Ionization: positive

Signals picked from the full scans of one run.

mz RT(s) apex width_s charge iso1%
113.012 525 5.1e0 3 - -
169.981 525 2.6e1 4 - -
165.987 525 1.0e1 3 - -
140.961 525 7.1e0 3 - -
303.890 526 1.2e1 9 - -
142.960 526 7.1e0 6 - -
147.971 526 8.1e0 5 - -
113.016 527 1.2e1 10 - -
130.003 527 5.5e0 5 - -
1461.432 527 4.1e0 4 - -
137.991 527 4.9e0 4 - -
111.982 528 2.7e1 9 - -
274.860 528 5.1e0 3 - -
176.981 528 5.1e0 3 - -
149.031 528 3.0e0 3 - -
110.019 530 3.5e1 27 - -
145.932 530 1.7e1 6 - -
143.959 531 2.2e1 3 - -
156.965 531 1.3e1 5 - -
102.129 531 7.1e0 9 - -
417.228 532 4.1e0 4 - -
258.888 533 1.4e1 3 - -
201.007 533 1.1e1 3 - -
102.015 534 6.1e0 6 - -
154.996 534 2.9e1 4 - -
112.961 535 1.7e1 4 - -
143.963 535 1.3e1 4 - -
101.006 536 5.1e0 6 - -
158.002 537 1.5e1 5 - -
158.007 538 1.7e1 7 - -
171.994 538 1.5e1 7 - -
415.119 538 3.0e0 3 - -
149.950 538 6.1e0 5 - -
275.202 538 5.1e0 4 - -
433.246 539 2.4e1 5 - -
113.021 539 8.1e0 4 - -
114.970 539 7.1e0 4 - -
488.266 539 2.4e1 3 - -
112.960 539 1.7e1 15 - -
201.002 539 1.5e1 5 - -
140.970 539 6.2e0 5 - -
167.980 539 6.1e0 5 - -
475.268 540 3.4e1 5 - -
321.050 540 1.8e1 3 - -
265.101 540 7.1e0 4 - -
208.938 540 4.1e0 4 - -
268.124 540 1.0e1 5 - -
119.049 540 7.7e0 6 - -
369.170 541 2.8e1 6 - -
102.094 541 9.1e0 8 - -
137.984 541 8.1e0 6 - -
115.969 541 1.9e1 3 - -
222.056 541 1.5e1 4 - -
127.038 541 1.0e1 6 - -
165.979 541 7.1e0 3 - -
101.073 541 7.1e0 10 - -
273.018 541 6.1e0 5 - -
281.102 542 3.2e1 8 - -
795.339 542 2.3e1 6 - -
323.056 542 1.8e1 8 - -
248.008 542 1.2e1 5 - -
153.986 542 8.1e0 5 - -
366.042 543 2.9e1 4 - -
440.098 543 2.0e1 6 - -
796.366 543 1.5e1 6 - -
476.270 543 1.0e1 5 - -
122.069 543 1.1e1 5 - -
100.011 543 7.3e0 4 - -
184.988 544 1.8e1 4 - -
126.962 544 9.1e0 8 - -
139.987 545 2.7e1 5 - -
113.018 545 1.2e1 3 - -
147.963 545 6.1e0 6 - -
110.019 547 2.9e1 15 - -
488.272 547 2.6e1 5 - -
288.287 547 1.8e1 2 - -
370.182 547 1.5e1 3 - -
281.106 548 2.9e1 5 - -
102.014 548 8.4e0 5 - -
165.986 548 8.1e0 5 - -
366.045 548 2.3e1 5 - -
156.964 548 1.4e1 8 - -
159.964 549 1.8e1 8 - -
475.251 550 2.8e1 9 - -
139.991 550 2.5e1 12 - -
790.369 550 2.4e1 6 - -
114.973 550 1.0e1 3 - -
243.891 550 9.1e0 5 - -
267.131 550 3.9e1 5 - -
277.189 550 1.2e1 5 - -
140.997 550 1.1e1 4 - -
389.194 551 3.6e1 4 - -
119.049 551 5.8e0 6 - -
125.969 551 5.7e0 5 - -
143.965 551 2.3e1 5 - -
321.049 551 1.4e1 5 - -
163.076 551 5.8e0 8 - -
109.516 551 3.5e0 6 - -
102.092 552 9.7e0 3 - -
115.968 552 1.9e1 6 - -
487.099 552 1.8e1 3 - -
157.998 552 1.7e1 3 - -
419.236 553 3.7e1 10 - -
791.386 553 8.1e0 5 - -
433.244 554 2.0e1 4 - -
467.227 554 2.2e1 4 - -
589.016 554 5.6e0 4 - -
281.102 555 2.1e1 5 - -
425.135 555 1.5e1 4 - -
486.100 556 3.7e1 6 - -
488.285 556 1.8e1 4 - -
281.113 556 1.7e1 5 - -
130.010 556 6.1e0 3 - -
139.987 557 2.8e1 4 - -
140.994 557 1.1e1 9 - -
159.959 557 1.4e1 3 - -
204.968 558 5.1e0 6 - -
172.993 558 3.0e0 3 - -
182.977 558 2.3e1 4 - -
158.008 558 1.6e1 3 - -
102.133 558 5.1e0 3 - -
101.507 558 5.1e0 6 - -
126.958 559 7.2e0 4 - -
115.966 559 2.9e1 23 - -
239.902 559 4.1e0 4 - -
102.130 559 3.5e0 5 - -
241.885 560 2.2e1 7 - -
171.994 560 1.8e1 11 - -
112.959 560 1.4e1 6 - -
145.934 560 1.3e1 4 - -
101.079 560 7.1e0 4 - -
109.520 560 4.1e0 3 - -
154.996 560 2.8e1 4 - -
184.987 562 2.3e1 5 - -
101.068 562 1.0e1 6 - -
131.970 562 7.1e0 4 - -
163.992 562 3.0e0 5 - -
199.992 563 8.1e0 4 - -
158.003 563 1.8e1 8 - -
147.965 564 8.1e0 2 - -
127.971 565 7.1e0 4 - -
144.991 565 4.6e0 6 - -
140.963 565 6.2e0 3 - -
102.007 565 5.1e0 4 - -
153.952 565 4.1e0 4 - -
228.266 565 3.0e0 8 - -
358.807 566 4.1e0 3 - -
114.968 566 1.3e1 9 - -
109.020 566 6.2e0 4 - -
139.991 567 2.9e1 16 - -
111.984 567 2.6e1 10 - -
154.989 568 2.8e1 9 - -
246.895 568 3.0e0 5 - -
102.028 569 5.1e0 3 - -
117.961 570 1.1e1 7 - -
109.526 570 4.1e0 4 - -
112.517 570 1.5e1 9 - -
114.978 570 1.0e1 8 - -
101.013 570 5.1e0 4 - -
187.958 570 4.1e0 3 - -
156.966 571 1.3e1 4 - -
387.188 571 9.1e0 5 - -
110.018 571 3.1e1 3 - -
184.989 572 2.4e1 5 - -
170.970 572 3.2e0 4 - -
145.933 572 1.6e1 4 - -
156.996 573 9.2e0 9 - -
153.990 573 9.1e0 5 - -
102.096 573 6.1e0 5 - -
100.957 573 3.0e0 3 - -
293.218 573 9.1e0 4 - -
113.013 574 1.0e1 12 - -
102.127 574 4.7e0 5 - -
111.985 574 2.6e1 15 - -
171.997 574 1.8e1 10 - -
100.509 575 2.6e1 43 - -
101.072 575 9.1e0 4 - -
142.962 575 6.1e0 5 - -
109.517 575 5.1e0 2 - -
417.247 576 4.1e0 8 - -
117.965 576 8.1e0 4 - -
149.028 576 4.1e0 3 - -
110.520 577 9.1e0 3 - -
102.013 577 6.1e0 4 - -
101.068 577 5.1e0 6 - -
195.995 577 3.0e0 4 - -
144.977 578 7.1e0 4 - -
236.944 578 7.1e0 4 - -
304.286 578 7.1e0 4 - -
117.962 579 1.3e1 8 - -
114.973 579 1.1e1 2 - -
241.881 580 2.7e1 6 - -
126.958 580 6.1e0 3 - -
304.901 580 5.1e0 5 - -
182.988 581 2.3e1 5 - -
253.921 581 6.1e0 4 - -
115.965 582 2.6e1 8 - -
199.991 582 1.0e1 3 - -
101.506 582 5.1e0 4 - -
258.895 583 1.6e1 3 - -
182.982 584 2.7e1 9 - -
171.997 584 1.8e1 4 - -
131.962 584 5.1e0 5 - -
137.985 584 8.9e0 5 - -
242.883 585 6.5e0 3 - -
274.865 585 3.0e0 4 - -
109.024 586 5.1e0 6 - -
130.011 586 8.1e0 2 - -
306.891 586 4.1e0 5 - -
161.968 586 4.1e0 2 - -
139.991 587 2.9e1 9 - -
131.972 587 5.1e0 4 - -
110.956 587 3.0e0 5 - -
129.947 587 4.1e0 5 - -
153.006 587 4.1e0 4 - -
138.985 589 8.1e0 6 - -
184.084 589 7.1e0 3 - -
208.961 589 4.9e0 3 - -
109.526 589 3.0e0 4 - -
158.003 590 1.3e1 4 - -
100.014 590 1.0e1 6 - -
101.510 590 8.1e0 4 - -
204.970 591 4.1e0 6 - -
143.957 592 1.5e1 3 - -
127.970 592 7.1e0 4 - -
126.956 592 6.3e0 4 - -
184.989 592 2.2e1 5 - -
153.979 592 9.5e0 6 - -
159.967 593 2.0e1 17 - -
125.961 593 8.1e0 4 - -
111.521 594 2.5e1 53 - -
112.517 594 1.2e1 3 - -
124.956 594 4.0e0 3 - -
110.019 595 4.0e1 34 - -
140.995 595 1.6e1 5 - -
154.990 595 2.8e1 5 - -
112.964 595 1.6e1 5 - -
142.988 595 9.9e0 6 - -
114.013 595 5.1e0 4 - -
415.214 596 3.1e1 5 - -
446.258 596 1.2e1 3 - -
102.082 596 3.0e0 3 - -
114.973 596 1.1e1 9 - -
153.988 596 8.5e0 5 - -
167.983 597 5.1e0 2 - -
182.989 597 2.5e1 4 - -
258.889 597 1.6e1 5 - -
117.958 597 1.0e1 4 - -
144.988 597 7.1e0 4 - -
242.887 597 6.1e0 5 - -
153.010 598 6.1e0 4 - -
284.908 598 7.1e0 5 - -
213.907 598 6.1e0 3 - -
523.284 598 5.1e0 3 - -
130.011 598 5.1e0 5 - -
113.016 599 1.6e1 11 - -
241.888 600 2.5e1 6 - -
100.013 600 1.0e1 13 - -
100.510 600 2.9e1 34 - -
101.075 600 4.1e0 7 - -
115.969 601 1.9e1 5 - -
135.114 601 9.1e0 3 - -
165.987 602 1.3e1 4 - -
112.519 602 1.2e1 2 - -
129.050 602 3.0e0 3 - -
129.125 603 3.0e0 5 - -
258.885 603 1.1e1 4 - -
243.880 603 9.7e0 6 - -
160.980 603 8.8e0 4 - -
241.886 604 2.8e1 4 - -
366.382 604 8.1e0 6 - -
171.150 605 3.0e0 4 - -
112.959 605 1.7e1 8 - -
100.965 605 4.1e0 7 - -
182.978 606 2.2e1 5 - -
135.126 606 1.4e1 3 - -
169.982 606 2.1e1 11 - -
141.000 606 1.5e1 4 - -
113.019 606 1.1e1 5 - -
100.011 606 1.1e1 5 - -
117.941 606 4.9e0 4 - -
110.522 606 4.1e0 3 - -
143.038 606 3.0e0 4 - -
109.514 606 3.0e0 3 - -
111.984 607 2.3e1 6 - -
159.969 607 1.2e1 5 - -
303.890 608 1.0e1 4 - -
337.240 608 4.4e1 12 - -
171.992 608 1.3e1 3 - -
360.312 608 1.1e1 8 - -
387.209 608 7.1e0 6 - -
102.015 608 4.1e0 2 - -
125.956 608 3.0e0 6 - -
191.180 609 2.2e1 9 - -
135.117 609 1.7e1 5 - -
153.994 609 8.1e0 6 - -
155.967 609 3.6e0 4 - -
112.965 609 1.4e1 5 - -
218.005 609 3.0e0 4 - -
659.371 610 4.1e1 8 - -
415.219 610 2.2e1 6 - -
695.389 610 1.2e1 6 - -
114.969 610 1.0e1 4 - -
367.153 610 3.0e1 4 - -
677.369 610 1.1e1 4 1 56
130.966 611 4.7e1 5 - -
497.310 611 3.4e1 6 - -
694.410 611 3.0e1 8 - -
354.281 611 2.7e1 5 - -
731.286 611 2.3e1 4 - -
406.189 611 8.1e0 4 - -
282.909 611 8.1e0 2 - -
615.289 611 3.0e0 4 - -
143.962 611 2.7e1 6 - -
699.363 611 2.5e1 8 - -
366.156 611 2.5e1 6 - -
660.363 611 1.3e1 4 - -
199.997 611 1.1e1 3 - -
102.094 611 7.1e0 3 - -
111.121 611 5.5e0 3 - -
318.299 612 1.1e1 5 - -
502.266 612 4.1e0 2 - -
112.983 612 7.1e0 5 - -
149.021 612 3.0e0 3 - -
208.940 613 5.1e0 7 - -
138.969 613 3.0e0 5 - -
115.968 613 1.9e1 3 - -
165.989 613 1.5e1 7 - -
101.072 613 6.1e0 3 - -
295.233 613 6.1e0 3 - -
131.930 613 3.0e0 5 - -
415.210 614 2.1e1 6 - -
111.984 614 2.0e1 9 - -
178.991 614 5.1e0 5 - -
128.033 614 4.1e0 6 - -
272.883 614 3.0e0 4 - -
112.519 615 1.3e1 14 1 15
361.313 615 6.1e0 6 - -
109.523 615 4.1e0 4 - -
151.095 615 7.1e0 10 - -
263.878 615 3.2e0 5 - -
108.958 615 3.0e0 3 - -
404.349 616 1.0e1 10 - -
366.372 616 7.1e0 4 - -
121.101 616 7.1e0 2 - -
243.886 616 1.1e1 4 - -
187.966 616 4.1e0 5 - -
376.311 617 2.0e1 8 - -
123.115 617 3.0e0 4 - -
100.013 617 9.0e0 8 - -
381.257 618 3.3e1 6 - -
617.247 618 4.1e0 3 - -
243.204 618 3.0e0 5 - -
182.986 618 2.9e1 4 - -
135.120 618 1.8e1 7 - -
335.266 618 1.8e1 3 - -
115.964 618 1.6e1 4 - -
146.984 618 5.1e0 3 - -
354.281 619 1.4e1 4 - -
258.890 619 1.4e1 8 - -
155.986 619 6.1e0 4 - -
172.001 620 1.5e1 5 - -
660.371 620 9.1e0 2 - -
117.937 620 4.1e0 3 - -
113.015 621 1.6e1 10 - -
303.889 621 1.4e1 5 - -
144.986 621 9.1e0 6 - -
153.990 621 9.1e0 6 - -
140.995 621 1.7e1 5 - -
169.982 621 1.6e1 3 - -
360.306 622 8.1e0 6 - -
1032.515 622 7.1e0 4 - -
129.955 622 5.1e0 4 - -
241.884 622 2.2e1 5 - -
145.957 622 1.2e1 4 - -
100.509 623 3.0e1 31 - -
182.981 623 2.3e1 9 - -
213.149 623 3.0e0 3 - -
135.115 623 1.9e1 4 - -
521.278 623 1.4e1 3 - -
492.280 624 1.4e1 4 - -
130.968 624 4.5e1 22 - -
241.890 624 3.1e1 4 - -
142.964 624 5.1e0 3 - -
517.301 624 3.0e0 4 - -
114.970 625 7.2e0 4 - -
130.003 625 7.1e0 7 - -
171.989 625 1.0e1 6 - -
471.067 625 4.1e0 6 - -
520.277 626 3.2e1 5 - -
112.516 626 1.3e1 9 - -
262.241 626 6.2e0 7 - -
354.277 626 4.2e1 10 - -
139.990 626 3.5e1 15 - -
112.964 626 1.8e1 7 - -
143.043 626 5.1e0 4 - -
497.311 627 2.7e1 10 - -
700.375 627 2.1e1 6 - -
140.995 627 1.7e1 6 - -
367.146 628 4.4e1 11 - -
